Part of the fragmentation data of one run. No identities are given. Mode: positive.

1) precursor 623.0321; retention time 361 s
[540.005,100]
[623.031,87]
[477.989,39]
[558.017,34]
[393.971,23]
[475.994,21]
[455.989,21]
[413.976,15]
[415.972,14]
[331.954,13]
[541.009,11]
[351.962,10]
[457.982,8]
[289.943,7]
[353.955,5]
[287.947,5]
[311.948,4]
[333.948,4]
[309.951,4]
[559.019,4]
[395.968,4]
[290.929,4]

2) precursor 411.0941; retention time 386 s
[411.091,100]
[226.041,10]
[227.042,10]
[228.041,8]
[225.057,8]
[167.054,8]
[121.100,7]
[149.021,6]
[199.153,6]
[341.249,6]
[156.997,5]
[172.108,5]
[295.201,5]
[150.033,5]
[106.072,5]
[138.048,5]
[334.072,4]
[281.229,4]
[224.057,4]
[239.079,4]
[370.167,4]
[174.131,4]

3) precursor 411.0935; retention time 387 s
[411.092,100]
[227.040,14]
[301.059,8]
[228.041,7]
[226.042,7]
[225.048,7]
[223.062,4]
[302.064,4]
[224.066,4]
[168.057,3]
[209.029,3]
[300.069,3]
[229.018,3]
[340.276,1]
[149.038,1]
[299.056,1]
[169.029,1]
[223.015,1]
[211.088,1]
[263.106,1]
[205.196,1]
[177.072,1]

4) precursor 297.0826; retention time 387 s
[283.030,100]
[266.999,46]
[225.044,33]
[281.050,22]
[284.032,22]
[265.020,18]
[285.024,14]
[268.000,13]
[226.045,10]
[227.022,10]
[268.993,9]
[282.052,5]
[207.030,5]
[248.985,4]
[229.002,4]
[266.018,4]
[247.013,3]
[223.027,3]
[231.004,2]
[286.014,2]
[287.005,1]
[192.980,1]

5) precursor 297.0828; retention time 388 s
[283.028,100]
[266.998,79]
[265.019,36]
[284.034,32]
[267.999,24]
[281.050,24]
[225.043,23]
[229.018,21]
[207.032,13]
[223.024,12]
[248.986,10]
[227.019,10]
[240.122,10]
[111.087,9]
[215.157,9]
[95.083,9]
[151.151,9]
[247.015,9]
[150.094,8]
[285.031,8]
[172.127,7]
[125.018,7]

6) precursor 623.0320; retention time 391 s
[540.006,100]
[623.032,90]
[477.989,37]
[558.016,36]
[393.970,24]
[475.993,24]
[455.987,19]
[413.977,15]
[415.974,15]
[331.954,13]
[541.007,11]
[351.959,10]
[289.944,7]
[353.956,6]
[291.937,5]
[457.982,5]
[478.989,4]
[373.965,4]
[290.928,4]
[269.937,4]
[287.949,4]
[559.020,4]

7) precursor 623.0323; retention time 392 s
[540.006,100]
[623.032,83]
[477.990,38]
[558.018,35]
[393.970,26]
[455.988,23]
[475.993,21]
[415.972,15]
[413.977,15]
[541.009,14]
[331.955,13]
[457.985,8]
[351.960,8]
[289.944,8]
[269.937,6]
[395.967,6]
[290.930,5]
[287.948,5]
[353.958,5]
[373.963,4]
[478.988,4]
[333.952,4]

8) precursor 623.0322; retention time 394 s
[540.006,100]
[623.033,89]
[477.990,40]
[558.017,31]
[475.993,26]
[393.971,22]
[455.987,20]
[413.977,15]
[415.973,14]
[331.954,12]
[541.009,11]
[351.962,10]
[289.943,9]
[457.983,7]
[478.991,5]
[269.936,5]
[290.927,5]
[353.957,5]
[395.967,5]
[559.023,4]
[291.941,4]
[333.949,4]

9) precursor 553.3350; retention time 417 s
[553.334,100]
[241.104,15]
[550.628,11]
[551.630,6]
[133.102,6]
[184.995,6]
[97.101,5]
[96.091,5]
[190.044,5]
[438.350,5]
[300.057,4]
[319.944,4]
[441.197,4]
[175.147,4]
[223.882,4]
[421.214,4]
[193.067,4]
[222.093,4]

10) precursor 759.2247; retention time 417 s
[184.072,100]
[195.002,17]
[359.028,12]
[360.029,10]
[299.061,9]
[225.039,8]
[563.499,8]
[167.060,7]
[281.053,6]
[644.015,6]
[300.058,6]
[355.072,5]
[617.538,5]
[152.071,5]
[429.094,5]
[240.111,4]
[531.379,4]
[646.001,4]
[192.184,4]
[349.189,4]
[344.960,4]
[361.022,4]

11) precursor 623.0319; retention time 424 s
[540.006,100]
[623.032,91]
[477.991,43]
[558.015,32]
[393.971,26]
[455.986,24]
[475.993,21]
[413.977,17]
[415.973,14]
[331.953,13]
[289.944,10]
[541.006,10]
[351.960,10]
[395.968,7]
[457.981,6]
[373.964,6]
[329.959,5]
[291.938,5]
[269.938,5]
[478.989,5]
[333.949,5]
[353.960,5]

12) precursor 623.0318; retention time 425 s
[540.005,100]
[623.030,88]
[477.988,38]
[558.017,32]
[393.969,25]
[475.994,24]
[455.989,21]
[415.972,15]
[413.977,15]
[331.953,13]
[541.007,12]
[351.957,8]
[289.942,7]
[457.986,6]
[478.988,5]
[353.956,5]
[373.964,5]
[287.947,5]
[352.947,5]
[333.950,4]
[329.962,4]
[245.938,4]

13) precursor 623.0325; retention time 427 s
[623.032,100]
[540.005,98]
[477.990,39]
[558.017,33]
[475.995,24]
[393.971,23]
[455.989,20]
[413.977,16]
[415.972,16]
[331.953,14]
[541.009,12]
[351.961,8]
[457.984,7]
[289.945,6]
[353.958,6]
[291.941,6]
[290.927,5]
[559.021,5]
[395.965,5]
[287.944,4]
[478.991,4]
[373.963,4]

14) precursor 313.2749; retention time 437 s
[283.031,100]
[225.043,78]
[266.999,72]
[299.062,64]
[284.031,24]
[268.000,22]
[300.062,21]
[226.043,17]
[285.026,15]
[265.018,14]
[281.052,12]
[227.024,12]
[268.999,9]
[301.058,9]
[229.002,6]
[266.021,6]
[248.989,5]
[247.012,5]
[228.026,4]
[207.034,4]
[282.055,3]
[249.990,2]

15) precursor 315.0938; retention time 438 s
[283.030,100]
[225.043,81]
[267.000,69]
[299.063,65]
[284.030,32]
[268.003,29]
[285.028,25]
[265.018,22]
[300.062,20]
[226.045,19]
[268.999,16]
[248.988,15]
[281.052,14]
[227.022,10]
[301.058,10]
[207.034,10]
[247.010,6]
[266.023,6]
[282.052,5]
[286.031,5]
[229.005,5]
[223.030,4]

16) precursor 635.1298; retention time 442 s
[635.130,100]
[633.454,29]
[357.073,9]
[303.019,8]
[300.059,8]
[223.062,7]
[225.037,7]
[299.058,7]
[302.061,6]
[359.017,5]
[594.077,5]
[223.146,5]
[301.062,5]
[169.053,4]
[123.110,4]
[601.481,4]
[633.165,4]
[226.045,4]
[189.118,4]
[326.139,4]
[577.097,3]
[288.010,3]

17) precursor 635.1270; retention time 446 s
[635.129,100]
[357.075,7]
[301.062,5]
[356.070,5]
[299.064,5]
[285.004,4]
[300.070,4]
[355.059,4]
[225.048,4]
[341.010,4]
[223.059,4]
[577.108,4]
[224.058,3]
[375.082,3]
[425.954,3]
[192.048,3]
[632.201,3]
[228.047,3]
[633.408,3]
[149.133,2]
[203.083,2]
[259.089,2]

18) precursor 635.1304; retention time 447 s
[635.128,100]
[577.092,10]
[226.042,10]
[299.063,10]
[356.076,9]
[288.000,8]
[285.022,8]
[301.051,7]
[355.073,7]
[359.069,6]
[362.013,6]
[224.064,6]
[357.071,6]
[176.021,5]
[323.084,5]
[358.307,5]
[227.034,5]
[227.054,5]
[287.015,5]
[223.056,5]
[210.134,5]
[177.117,5]

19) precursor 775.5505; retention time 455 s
[184.074,100]
[603.539,19]
[195.003,14]
[185.075,6]
[773.538,5]
[95.088,5]
[604.543,5]
[196.006,4]
[247.243,4]
[186.075,3]
[225.051,3]
[574.514,3]
[173.135,3]
[113.102,3]
[149.003,3]
[161.099,3]
[95.051,3]
[277.180,2]
[756.981,2]
[394.093,2]
[353.300,2]
[121.098,2]

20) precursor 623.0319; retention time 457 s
[540.006,100]
[623.033,92]
[477.989,44]
[558.016,36]
[475.994,25]
[455.987,22]
[393.970,22]
[415.973,15]
[413.975,15]
[541.011,14]
[331.953,11]
[351.961,10]
[457.983,9]
[289.943,8]
[269.938,6]
[559.018,5]
[373.965,5]
[395.969,5]
[329.956,4]
[353.955,4]
[274.933,4]
[125.993,4]

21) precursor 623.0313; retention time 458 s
[540.006,100]
[623.033,86]
[477.990,35]
[558.017,32]
[393.969,28]
[475.993,24]
[455.987,23]
[415.972,15]
[413.977,14]
[331.953,13]
[541.008,12]
[351.962,10]
[289.944,8]
[457.983,7]
[287.949,5]
[373.966,5]
[353.955,5]
[478.994,5]
[311.945,5]
[559.017,5]
[290.926,4]
[125.993,4]

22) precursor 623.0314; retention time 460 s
[540.006,100]
[623.032,87]
[477.990,34]
[558.015,29]
[393.970,26]
[475.993,24]
[455.986,21]
[413.976,19]
[415.972,15]
[331.954,13]
[541.010,11]
[351.961,10]
[289.944,9]
[457.981,7]
[287.948,7]
[291.937,6]
[269.937,6]
[353.957,6]
[395.964,5]
[478.991,5]
[125.991,5]
[329.959,4]

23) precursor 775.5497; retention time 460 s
[184.073,100]
[603.530,17]
[195.002,11]
[604.545,7]
[185.077,5]
[339.292,3]
[196.007,2]
[149.130,2]
[139.036,2]
[221.051,2]
[191.189,2]
[177.160,2]
[478.360,2]
[605.555,2]
[198.146,2]
[186.071,2]
[579.533,2]
[384.395,2]
[153.097,2]
[266.253,2]
[578.519,2]
[131.085,2]

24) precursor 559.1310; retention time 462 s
[559.130,100]
[357.068,9]
[301.061,8]
[223.064,6]
[227.041,6]
[225.048,6]
[299.063,5]
[300.063,4]
[287.007,4]
[226.044,4]
[358.068,4]
[224.065,4]
[285.009,3]
[356.070,3]
[355.070,3]
[302.061,3]
[286.010,2]
[288.008,1]
[359.066,1]
[283.047,1]
[228.041,1]
[305.019,1]

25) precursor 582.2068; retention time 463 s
[299.063,100]
[355.071,72]
[223.064,58]
[167.054,47]
[300.062,45]
[225.044,42]
[301.061,37]
[285.010,36]
[356.068,22]
[344.976,21]
[345.979,20]
[359.031,18]
[357.069,16]
[226.042,14]
[287.008,14]
[224.062,14]
[281.051,14]
[239.096,12]
[283.044,12]
[303.029,11]
[149.046,11]
[168.053,11]

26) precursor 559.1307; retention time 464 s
[559.131,100]
[227.041,13]
[301.060,12]
[357.068,11]
[223.065,11]
[225.048,10]
[299.062,7]
[285.010,7]
[224.064,6]
[226.044,6]
[287.008,6]
[300.062,5]
[286.012,4]
[356.070,4]
[358.066,4]
[355.069,3]
[288.008,3]
[302.063,3]
[304.022,2]
[303.056,2]
[305.019,2]
[359.065,2]

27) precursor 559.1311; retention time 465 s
[559.133,100]
[225.043,17]
[227.043,14]
[302.070,12]
[301.063,11]
[224.061,9]
[287.008,7]
[358.074,7]
[357.065,7]
[288.001,7]
[97.100,7]
[285.008,7]
[356.070,6]
[223.069,6]
[362.019,5]
[226.065,4]
[306.021,4]
[286.011,4]
[372.109,4]
[355.072,4]
[371.159,4]
[168.059,4]

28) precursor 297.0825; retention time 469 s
[283.030,100]
[267.000,47]
[225.043,31]
[281.051,28]
[284.030,27]
[265.018,16]
[285.030,13]
[267.999,12]
[248.990,10]
[282.053,6]
[226.043,5]
[269.000,4]
[207.032,3]
[227.026,3]
[223.029,2]
[266.019,2]
[247.016,2]
[228.019,2]
[229.006,2]
[249.989,2]
[192.979,2]
[209.012,1]

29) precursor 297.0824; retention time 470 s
[283.030,100]
[267.000,51]
[225.043,34]
[284.030,21]
[281.051,21]
[267.999,15]
[285.025,15]
[265.018,15]
[268.997,8]
[227.024,7]
[248.988,7]
[282.052,6]
[266.023,5]
[226.042,5]
[247.012,5]
[229.002,4]
[249.987,2]
[207.033,2]
[286.023,2]
[223.026,2]
[266.074,1]
[228.025,1]

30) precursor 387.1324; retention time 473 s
[167.056,100]
[299.062,76]
[149.046,23]
[300.063,19]
[283.031,18]
[168.057,11]
[281.051,11]
[225.044,10]
[301.062,8]
[284.032,6]
[147.066,6]
[169.053,5]
[266.999,5]
[282.050,4]
[285.024,3]
[265.022,2]
[150.047,2]
[165.074,1]
[267.998,1]
[302.061,1]
[226.046,1]
[151.041,1]

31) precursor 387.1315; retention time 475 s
[167.055,100]
[299.063,64]
[149.046,17]
[300.064,13]
[281.049,13]
[283.031,12]
[168.059,11]
[169.054,8]
[225.045,7]
[284.030,6]
[265.020,6]
[301.057,5]
[147.067,4]
[150.048,4]
[285.029,4]
[165.077,3]
[190.077,2]
[267.003,2]
[282.053,2]
[107.085,2]
[225.117,2]
[227.013,1]

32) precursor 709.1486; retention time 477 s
[709.150,100]
[357.072,12]
[299.064,8]
[223.062,7]
[300.062,6]
[355.068,6]
[359.031,6]
[225.051,5]
[432.090,4]
[287.007,4]
[224.068,4]
[356.068,4]
[361.027,4]
[358.073,4]
[301.060,3]
[226.039,3]
[167.056,3]
[431.090,3]
[285.016,3]
[284.045,3]
[537.527,2]
[429.088,2]

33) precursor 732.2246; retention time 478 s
[184.074,100]
[299.059,12]
[195.003,11]
[591.571,9]
[590.552,7]
[192.179,6]
[595.929,5]
[306.276,5]
[447.105,5]
[415.033,5]
[149.095,4]
[185.074,4]
[141.170,4]
[149.138,4]
[225.043,4]
[239.240,4]
[155.184,3]
[250.253,3]
[308.293,3]
[547.101,3]
[208.201,3]
[329.142,3]

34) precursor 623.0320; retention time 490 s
[540.007,100]
[623.031,92]
[477.990,39]
[558.016,37]
[393.972,23]
[475.996,22]
[455.987,21]
[413.978,16]
[415.973,16]
[331.956,13]
[351.958,12]
[541.010,11]
[289.942,7]
[457.983,7]
[478.982,7]
[329.961,5]
[353.956,5]
[204.974,5]
[309.952,5]
[287.949,5]
[373.965,5]
[290.929,4]

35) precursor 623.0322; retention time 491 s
[540.006,100]
[623.032,83]
[477.989,44]
[558.017,34]
[393.971,25]
[475.994,22]
[455.986,21]
[413.978,16]
[415.973,14]
[331.955,14]
[541.009,10]
[351.961,9]
[353.956,8]
[457.983,6]
[289.943,5]
[290.929,5]
[329.959,5]
[287.947,5]
[269.938,5]
[559.024,4]
[373.965,4]
[395.965,4]

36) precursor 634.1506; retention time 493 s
[634.151,100]
[357.068,10]
[358.069,7]
[301.060,7]
[356.070,5]
[223.064,5]
[300.062,5]
[225.057,5]
[287.008,4]
[359.065,4]
[302.060,4]
[224.065,3]
[355.069,3]
[361.027,3]
[299.063,3]
[285.011,3]
[286.010,3]
[227.042,3]
[226.046,2]
[362.028,2]
[167.055,2]
[288.008,2]

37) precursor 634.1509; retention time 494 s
[634.151,100]
[357.070,17]
[358.069,13]
[301.060,12]
[167.054,11]
[287.006,9]
[300.065,9]
[356.075,9]
[225.057,8]
[223.064,8]
[227.041,8]
[361.025,8]
[302.060,8]
[362.025,8]
[285.011,7]
[224.063,7]
[299.063,7]
[286.010,7]
[355.071,6]
[226.047,6]
[360.031,5]
[169.051,4]

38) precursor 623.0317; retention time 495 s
[623.032,100]
[540.007,97]
[477.987,37]
[558.019,29]
[475.994,23]
[393.972,22]
[455.988,21]
[331.952,14]
[413.978,14]
[415.972,12]
[351.959,10]
[541.008,10]
[289.945,7]
[287.947,7]
[457.984,7]
[291.939,5]
[373.968,5]
[559.021,5]
[353.953,4]
[292.920,4]
[269.939,4]
[329.959,4]

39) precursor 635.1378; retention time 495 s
[633.150,100]
[635.147,63]
[301.062,6]
[361.031,5]
[225.063,5]
[420.997,4]
[226.062,4]
[167.057,4]
[299.061,4]
[359.070,3]
[302.050,3]
[358.059,3]
[357.068,3]
[242.842,3]
[191.179,3]
[241.049,3]
[633.389,3]
[227.040,3]
[223.063,2]
[287.005,2]
[195.094,2]
[257.230,2]

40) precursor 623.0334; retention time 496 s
[540.006,100]
[623.032,85]
[477.989,43]
[558.016,35]
[393.972,27]
[475.994,26]
[455.986,22]
[413.976,17]
[415.973,16]
[541.008,12]
[331.953,11]
[351.960,10]
[289.942,7]
[478.988,6]
[457.983,6]
[329.958,6]
[559.020,6]
[353.957,5]
[291.940,5]
[287.949,5]
[290.926,4]
[125.993,4]

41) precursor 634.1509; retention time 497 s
[634.149,100]
[301.063,28]
[357.066,20]
[225.046,15]
[358.074,11]
[227.036,10]
[226.043,9]
[302.048,8]
[267.995,7]
[299.066,6]
[285.009,6]
[300.060,6]
[287.014,6]
[283.058,5]
[286.010,5]
[273.139,5]
[355.080,5]
[194.975,5]
[200.116,5]
[284.032,5]
[176.072,5]
[223.058,5]

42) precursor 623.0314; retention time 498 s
[540.006,100]
[623.031,97]
[477.989,35]
[558.016,35]
[475.994,25]
[393.970,23]
[455.989,22]
[413.976,19]
[415.971,17]
[331.954,13]
[351.959,11]
[541.005,10]
[289.942,10]
[353.956,6]
[373.963,6]
[329.958,6]
[287.947,6]
[269.937,5]
[457.982,5]
[333.950,5]
[391.976,5]
[478.988,4]

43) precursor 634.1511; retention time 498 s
[634.155,100]
[358.062,23]
[300.064,21]
[223.065,20]
[240.097,19]
[226.049,16]
[151.078,16]
[631.148,16]
[184.079,15]
[284.998,14]
[315.099,13]
[338.286,13]
[357.066,13]
[162.910,13]
[224.060,12]
[139.114,12]
[355.068,12]
[288.004,11]
[301.075,11]
[432.286,11]
[445.327,11]
[289.009,11]

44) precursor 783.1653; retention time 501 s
[184.073,100]
[783.169,59]
[357.065,11]
[225.055,9]
[223.063,9]
[355.067,8]
[195.003,8]
[300.062,7]
[356.072,7]
[299.062,6]
[301.063,5]
[224.065,5]
[285.011,4]
[359.025,4]
[125.006,3]
[431.084,3]
[227.021,3]
[226.061,3]
[361.023,3]
[372.099,3]
[358.078,3]
[360.043,2]

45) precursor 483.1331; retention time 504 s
[483.133,100]
[301.064,39]
[227.042,27]
[300.062,23]
[299.060,22]
[225.040,21]
[302.056,16]
[303.063,16]
[226.044,16]
[287.005,15]
[286.013,14]
[223.063,13]
[225.062,11]
[239.094,11]
[228.036,11]
[315.194,9]
[285.013,9]
[242.093,8]
[288.015,7]
[224.016,7]
[167.059,7]
[207.029,7]

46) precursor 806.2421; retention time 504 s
[413.266,100]
[414.269,36]
[301.141,15]
[415.271,6]
[302.147,3]
[189.018,2]
[184.074,2]
[355.072,1]
[454.292,1]
[299.061,1]
[171.005,1]

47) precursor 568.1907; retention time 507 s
[237.079,100]
[299.061,95]
[223.064,35]
[225.042,34]
[285.010,29]
[355.070,27]
[300.062,25]
[238.079,22]
[167.056,20]
[356.070,15]
[281.053,13]
[301.061,11]
[359.026,9]
[239.080,9]
[286.010,8]
[303.021,8]
[224.064,6]
[266.998,6]
[415.039,6]
[357.065,6]
[149.044,6]
[344.975,6]

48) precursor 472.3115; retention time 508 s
[174.973,100]
[192.984,26]
[176.970,13]
[156.962,9]
[171.013,8]
[197.983,7]
[123.115,7]
[142.125,6]
[175.970,6]
[111.081,6]
[285.010,5]
[231.019,5]
[183.123,5]
[218.024,5]
[244.058,5]
[223.130,4]
[217.022,4]

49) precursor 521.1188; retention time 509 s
[299.062,100]
[225.043,87]
[223.064,33]
[300.062,30]
[167.056,30]
[226.043,14]
[344.978,14]
[301.060,13]
[281.052,13]
[283.031,10]
[207.030,9]
[418.994,8]
[149.044,8]
[239.096,7]
[227.027,7]
[224.068,6]
[359.028,5]
[415.031,4]
[345.975,4]
[419.996,3]
[400.984,3]
[282.053,3]

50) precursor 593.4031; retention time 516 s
[593.403,100]
[167.056,16]
[481.276,13]
[299.061,12]
[418.994,9]
[239.095,9]
[285.011,8]
[400.989,6]
[482.281,5]
[313.241,4]
[149.044,4]
[344.975,3]
[240.100,3]
[356.076,3]
[420.002,3]
[225.045,3]
[168.056,3]
[281.172,3]
[303.020,2]
[300.060,2]
[355.070,2]
[369.151,2]

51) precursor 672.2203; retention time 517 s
[167.056,100]
[418.992,41]
[149.044,37]
[239.096,36]
[475.005,27]
[361.025,22]
[225.046,19]
[420.988,19]
[299.064,17]
[359.027,17]
[581.077,16]
[415.036,13]
[360.027,13]
[476.002,13]
[355.070,12]
[285.012,12]
[301.060,11]
[493.009,10]
[343.013,9]
[169.054,9]
[168.054,9]
[227.049,9]

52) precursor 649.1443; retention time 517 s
[649.143,100]
[167.056,31]
[169.054,17]
[359.025,16]
[225.044,16]
[239.097,14]
[299.059,13]
[420.990,12]
[168.057,12]
[477.002,10]
[342.996,9]
[360.030,8]
[421.990,8]
[341.012,7]
[361.021,7]
[419.996,6]
[478.006,6]
[418.996,6]
[402.976,5]
[422.977,5]
[149.042,5]
[285.018,5]

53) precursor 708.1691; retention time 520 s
[708.169,100]
[357.069,16]
[356.071,10]
[301.059,10]
[299.062,10]
[223.063,10]
[358.068,9]
[355.070,9]
[361.027,8]
[360.029,6]
[225.045,6]
[225.060,6]
[300.062,5]
[285.009,5]
[287.008,5]
[362.028,5]
[359.028,4]
[359.067,4]
[302.060,4]
[224.064,4]
[286.010,4]
[373.098,4]

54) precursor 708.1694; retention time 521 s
[708.170,100]
[357.068,29]
[361.025,14]
[356.070,13]
[223.061,12]
[358.068,11]
[225.056,10]
[301.062,10]
[355.070,10]
[299.060,9]
[300.063,8]
[360.029,7]
[359.030,7]
[224.066,6]
[362.036,5]
[168.057,5]
[285.009,4]
[226.045,4]
[149.041,4]
[375.096,4]
[184.074,4]
[227.040,3]

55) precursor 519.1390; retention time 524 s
[167.056,100]
[299.059,62]
[344.977,52]
[359.028,45]
[301.063,17]
[283.032,15]
[300.064,14]
[147.065,12]
[168.058,12]
[345.984,12]
[341.017,11]
[281.049,10]
[225.038,10]
[342.994,9]
[149.047,8]
[360.024,8]
[239.092,8]
[326.965,8]
[415.033,7]
[226.040,7]
[361.034,7]
[223.062,6]

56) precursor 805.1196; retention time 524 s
[184.074,100]
[594.937,23]
[355.072,15]
[167.055,13]
[239.094,12]
[185.073,11]
[595.936,11]
[608.988,10]
[612.951,9]
[596.939,8]
[683.014,7]
[299.056,7]
[359.028,7]
[613.959,6]
[478.957,6]
[610.982,5]
[186.075,5]
[195.000,5]
[399.035,5]
[537.971,5]
[225.036,5]
[198.150,5]

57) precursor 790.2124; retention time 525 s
[184.073,100]
[185.078,9]
[313.235,6]
[167.056,5]
[481.274,4]
[681.378,3]
[401.220,3]
[149.045,3]
[314.241,3]
[195.004,3]
[603.544,3]
[594.944,2]
[788.606,2]
[344.974,2]
[475.012,2]
[596.936,2]
[201.111,1]
[618.555,1]
[371.097,1]
[299.060,1]
[641.399,1]
[355.073,1]

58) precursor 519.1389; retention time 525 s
[299.061,100]
[167.055,59]
[281.050,37]
[344.974,37]
[300.064,37]
[239.094,34]
[149.046,30]
[225.042,25]
[359.030,22]
[147.067,20]
[517.366,18]
[169.055,15]
[282.055,14]
[301.053,14]
[223.061,13]
[284.031,10]
[326.958,10]
[241.099,10]
[283.032,9]
[345.985,9]
[285.024,9]
[361.018,8]

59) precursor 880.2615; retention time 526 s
[355.073,100]
[223.063,80]
[299.062,45]
[357.071,25]
[359.029,22]
[297.082,20]
[371.104,20]
[429.087,19]
[225.044,16]
[478.960,16]
[356.069,16]
[298.086,15]
[373.086,15]
[430.087,14]
[301.063,13]
[374.087,12]
[285.011,12]
[281.048,11]
[300.062,11]
[168.056,9]
[668.962,9]
[475.011,9]

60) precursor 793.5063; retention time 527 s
[793.510,100]
[184.073,35]
[195.004,30]
[603.528,13]
[185.079,9]
[355.068,7]
[604.538,5]
[357.065,5]
[186.077,5]
[534.994,4]
[356.077,4]
[359.030,4]
[371.105,4]
[118.088,4]
[313.236,3]
[605.525,3]
[223.061,3]
[137.139,3]
[564.062,3]
[681.375,3]
[95.090,3]
[605.561,3]

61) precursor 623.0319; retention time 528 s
[540.007,100]
[623.032,86]
[477.989,39]
[558.016,36]
[475.994,24]
[393.969,23]
[455.987,20]
[415.973,19]
[413.978,14]
[331.954,13]
[541.009,11]
[351.959,8]
[289.943,7]
[457.983,7]
[290.928,5]
[353.958,5]
[269.938,5]
[478.983,5]
[329.956,4]
[416.963,4]
[291.937,4]
[333.953,4]

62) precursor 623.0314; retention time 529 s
[540.006,100]
[623.032,80]
[477.988,42]
[558.017,35]
[475.993,24]
[393.970,23]
[455.988,18]
[413.977,18]
[331.956,14]
[415.974,12]
[541.011,11]
[351.960,8]
[289.944,6]
[333.951,5]
[287.947,5]
[457.989,5]
[291.937,5]
[269.937,4]
[353.953,4]
[329.958,4]
[125.992,4]
[559.019,4]

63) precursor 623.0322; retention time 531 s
[540.007,100]
[623.032,85]
[477.989,36]
[558.017,31]
[393.970,29]
[475.992,23]
[455.988,21]
[415.971,16]
[331.953,13]
[413.979,13]
[541.010,12]
[351.960,9]
[289.945,6]
[457.983,5]
[559.016,5]
[269.936,5]
[395.967,5]
[291.939,4]
[373.965,4]
[204.972,4]
[478.987,4]
[353.958,4]

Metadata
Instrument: maXis
Method: C18 reversed phase LC, maXis Q-TOF, ESI positive
Run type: blank
Dataset: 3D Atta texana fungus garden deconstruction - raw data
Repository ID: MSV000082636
